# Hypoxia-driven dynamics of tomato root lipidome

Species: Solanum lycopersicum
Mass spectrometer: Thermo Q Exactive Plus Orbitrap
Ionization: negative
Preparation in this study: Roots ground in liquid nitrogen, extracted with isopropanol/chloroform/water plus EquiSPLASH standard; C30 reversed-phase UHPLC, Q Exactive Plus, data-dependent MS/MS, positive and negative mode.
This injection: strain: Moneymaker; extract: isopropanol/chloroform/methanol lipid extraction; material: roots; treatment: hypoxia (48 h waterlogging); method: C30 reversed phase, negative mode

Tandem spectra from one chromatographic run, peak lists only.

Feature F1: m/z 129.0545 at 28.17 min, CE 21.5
129.054 <17.66>
101.023 <20.14>
85.028 <100.00>
81.900 <18.19>
61.987 <19.46>

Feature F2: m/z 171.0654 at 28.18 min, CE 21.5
171.065 <52.62>
127.075 <100.00>
112.984 <45.15>
109.065 <8.30>
83.049 <8.00>
76.956 <11.45>
74.960 <12.59>
59.012 <8.24>

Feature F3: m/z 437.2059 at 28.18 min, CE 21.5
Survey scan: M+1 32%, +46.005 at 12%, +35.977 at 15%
424.242 <3.66>
281.887 <3.29>
164.154 <3.45>
112.984 <100.00>
68.994 <9.26>

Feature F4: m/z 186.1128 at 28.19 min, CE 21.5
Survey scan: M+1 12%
186.113 <100.00>
169.085 <1.84>
158.892 <18.18>
142.897 <9.71>
142.122 <1.63>
139.889 <2.04>
127.888 <2.19>
125.096 <57.08>
115.920 <2.35>
74.890 <1.54>
71.075 <7.40>
51.012 <1.52>

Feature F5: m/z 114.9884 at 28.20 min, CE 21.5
114.989 <12.33>
99.924 <78.30>
97.930 <18.64>
71.049 <6.74>
68.994 <100.00>
63.946 <5.65>
57.033 <4.82>

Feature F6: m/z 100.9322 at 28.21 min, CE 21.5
100.932 <100.00>
57.033 <2.36>

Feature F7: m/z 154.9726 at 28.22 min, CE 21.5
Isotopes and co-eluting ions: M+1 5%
154.973 <1.88>
112.984 <100.00>
111.080 <1.68>
111.044 <1.65>
101.037 <1.54>
83.049 <1.58>
70.919 <2.88>
68.994 <19.34>
60.986 <27.88>
58.990 <9.95>

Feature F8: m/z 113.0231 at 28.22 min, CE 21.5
68.994 <100.00>
59.049 <1.90>

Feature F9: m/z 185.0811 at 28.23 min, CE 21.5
185.081 <50.83>
156.894 <100.00>
141.904 <4.01>
141.091 <60.11>
141.054 <5.21>
140.899 <70.70>
139.889 <4.50>
138.889 <8.86>
125.096 <23.28>
123.080 <9.57>
104.041 <3.95>
88.955 <3.99>

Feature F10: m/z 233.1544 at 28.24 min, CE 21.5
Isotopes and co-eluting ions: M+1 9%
233.153 <100.00>
201.940 <4.36>
201.863 <1.42>
200.938 <3.87>
200.864 <2.49>
188.941 <3.85>
176.940 <1.52>
159.892 <1.42>
159.064 <3.03>
138.999 <13.56>
138.897 <1.05>
129.017 <0.78>
116.919 <1.06>
112.984 <4.09>
100.924 <1.20>
83.048 <2.72>
61.993 <0.75>

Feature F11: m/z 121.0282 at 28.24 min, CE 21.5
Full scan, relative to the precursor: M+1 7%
121.028 <100.00>
117.022 <2.20>
109.059 <1.99>
94.028 <4.24>

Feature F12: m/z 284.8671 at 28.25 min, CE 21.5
284.867 <2.59>
252.877 <100.00>
219.154 <1.68>
179.893 <1.56>
158.890 <9.05>
123.954 <1.87>
112.984 <7.97>
74.011 <1.69>

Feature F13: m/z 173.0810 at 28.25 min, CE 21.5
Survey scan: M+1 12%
173.081 <100.00>
129.878 <14.49>
129.090 <3.59>
129.054 <3.68>
127.112 <2.78>
115.919 <2.61>
112.984 <6.20>
112.977 <2.26>
111.080 <54.44>
111.044 <3.22>
76.957 <2.25>
61.987 <3.10>
59.012 <6.46>
51.035 <1.64>

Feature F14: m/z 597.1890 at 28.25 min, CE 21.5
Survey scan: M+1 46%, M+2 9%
158.974 <100.00>
115.919 <43.41>
113.066 <3.30>
112.984 <13.49>
100.932 <20.00>
66.010 <3.56>

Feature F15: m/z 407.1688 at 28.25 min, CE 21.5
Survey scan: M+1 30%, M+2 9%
112.984 <100.00>
112.138 <3.15>
77.081 <3.34>
74.007 <3.49>
73.013 <3.90>
69.923 <40.70>
68.994 <5.55>
57.043 <3.68>
52.008 <3.39>

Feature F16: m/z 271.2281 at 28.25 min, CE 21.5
271.228 <93.55>
238.869 <1.62>
226.978 <3.05>
224.878 <2.20>
134.894 <2.20>
112.984 <100.00>
77.902 <1.88>
76.920 <1.45>
71.078 <7.86>
68.994 <4.19>

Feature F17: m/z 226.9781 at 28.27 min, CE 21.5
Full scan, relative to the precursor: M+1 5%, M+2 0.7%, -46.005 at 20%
112.984 <100.00>
69.045 <6.87>
68.994 <7.71>

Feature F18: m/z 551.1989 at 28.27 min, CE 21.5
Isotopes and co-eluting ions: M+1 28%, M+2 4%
112.984 <100.00>
68.994 <10.49>

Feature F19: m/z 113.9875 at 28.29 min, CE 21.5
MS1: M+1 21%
113.988 <17.79>
100.114 <1.53>
97.930 <2.94>
69.998 <87.26>
69.978 <1.47>
68.994 <100.00>
59.049 <5.15>
57.033 <2.39>

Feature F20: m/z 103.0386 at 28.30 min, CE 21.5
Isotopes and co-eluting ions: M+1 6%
103.039 <33.47>
61.987 <13.07>
59.049 <24.23>
57.033 <100.00>
51.039 <5.87>

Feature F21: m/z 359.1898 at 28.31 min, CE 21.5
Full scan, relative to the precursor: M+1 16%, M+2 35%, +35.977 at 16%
233.166 <46.31>
125.853 <13.89>
112.984 <42.60>
70.903 <100.00>

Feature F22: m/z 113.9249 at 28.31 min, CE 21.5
113.925 <26.81>
97.930 <2.67>
86.023 <1.55>
69.998 <79.79>
68.994 <100.00>
59.049 <4.82>
57.033 <3.46>
55.940 <1.47>
51.993 <1.43>

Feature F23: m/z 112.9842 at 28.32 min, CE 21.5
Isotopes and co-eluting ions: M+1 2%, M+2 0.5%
112.984 <9.44>
69.923 <2.81>
68.994 <100.00>
59.049 <1.80>

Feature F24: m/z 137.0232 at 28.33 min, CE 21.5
137.023 <100.00>
108.020 <17.03>
93.033 <92.23>

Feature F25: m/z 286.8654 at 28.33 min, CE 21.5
254.875 <100.00>
222.081 <2.55>
160.888 <10.66>
112.984 <17.24>
68.999 <2.29>

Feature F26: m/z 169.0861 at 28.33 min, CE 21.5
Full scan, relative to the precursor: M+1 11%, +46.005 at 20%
169.086 <43.51>
141.091 <4.93>
134.865 <4.68>
125.096 <100.00>
125.060 <9.72>
115.026 <3.02>
97.064 <6.07>
83.049 <5.38>
74.017 <3.24>
71.049 <6.53>
55.017 <3.92>

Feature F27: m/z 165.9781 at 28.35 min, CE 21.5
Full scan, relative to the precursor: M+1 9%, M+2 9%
165.978 <100.00>
134.006 <0.89>
98.853 <0.53>
57.974 <0.70>

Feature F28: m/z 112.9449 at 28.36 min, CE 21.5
68.994 <100.00>
59.049 <1.84>

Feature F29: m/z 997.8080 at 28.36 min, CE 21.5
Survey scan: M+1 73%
461.218 <96.73>
350.155 <100.00>
344.881 <87.94>
323.922 <95.26>
111.134 <83.06>

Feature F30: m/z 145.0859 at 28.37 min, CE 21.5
145.086 <22.77>
127.039 <3.27>
116.927 <5.24>
116.919 <12.72>
115.919 <100.00>
113.111 <2.51>
102.034 <2.99>
101.932 <3.27>
101.059 <24.57>
100.932 <38.45>
99.080 <13.90>
83.049 <31.74>

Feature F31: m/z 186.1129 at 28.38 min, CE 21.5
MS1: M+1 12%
186.113 <100.00>
169.797 <1.86>
158.892 <20.86>
142.897 <12.04>
141.904 <3.10>
139.888 <3.73>
127.888 <2.31>
126.099 <1.79>
125.096 <56.88>
97.065 <1.88>
71.077 <7.93>
59.012 <1.70>
57.974 <1.71>

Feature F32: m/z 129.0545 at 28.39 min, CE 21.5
129.055 <16.25>
125.898 <12.27>
119.118 <10.85>
101.023 <31.67>
85.028 <71.29>
70.062 <26.95>
70.058 <100.00>
61.987 <21.89>

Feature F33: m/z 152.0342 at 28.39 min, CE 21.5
152.034 <100.00>
122.036 <5.80>
112.985 <3.11>
108.045 <8.01>
91.930 <3.78>
78.957 <5.86>
55.965 <2.87>
55.079 <3.17>
54.067 <3.16>

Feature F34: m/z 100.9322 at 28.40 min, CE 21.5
100.932 <100.00>
82.111 <1.42>

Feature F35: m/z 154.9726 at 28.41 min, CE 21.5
154.973 <2.66>
112.984 <100.00>
111.080 <1.52>
111.044 <1.75>
101.037 <2.41>
83.049 <1.27>
68.994 <18.41>
60.986 <24.77>
58.990 <9.92>

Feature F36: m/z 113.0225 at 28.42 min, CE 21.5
68.994 <100.00>
59.049 <1.76>

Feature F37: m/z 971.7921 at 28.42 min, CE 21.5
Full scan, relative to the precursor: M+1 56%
524.940 <80.32>
383.983 <87.21>
215.989 <72.75>
197.847 <100.00>
189.999 <87.21>

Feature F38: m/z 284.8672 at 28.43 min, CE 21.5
284.866 <3.07>
252.877 <100.00>
158.890 <11.35>
112.984 <6.72>

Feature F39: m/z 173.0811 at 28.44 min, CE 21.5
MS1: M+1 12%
173.081 <100.00>
156.893 <3.23>
155.886 <3.29>
129.878 <15.97>
129.090 <4.36>
128.880 <4.94>
127.112 <2.98>
112.984 <7.26>
111.080 <61.62>
78.953 <2.65>
61.987 <2.94>
59.012 <6.63>

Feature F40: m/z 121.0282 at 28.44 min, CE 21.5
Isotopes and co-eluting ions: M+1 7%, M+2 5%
121.028 <100.00>
94.029 <4.84>
80.968 <2.17>
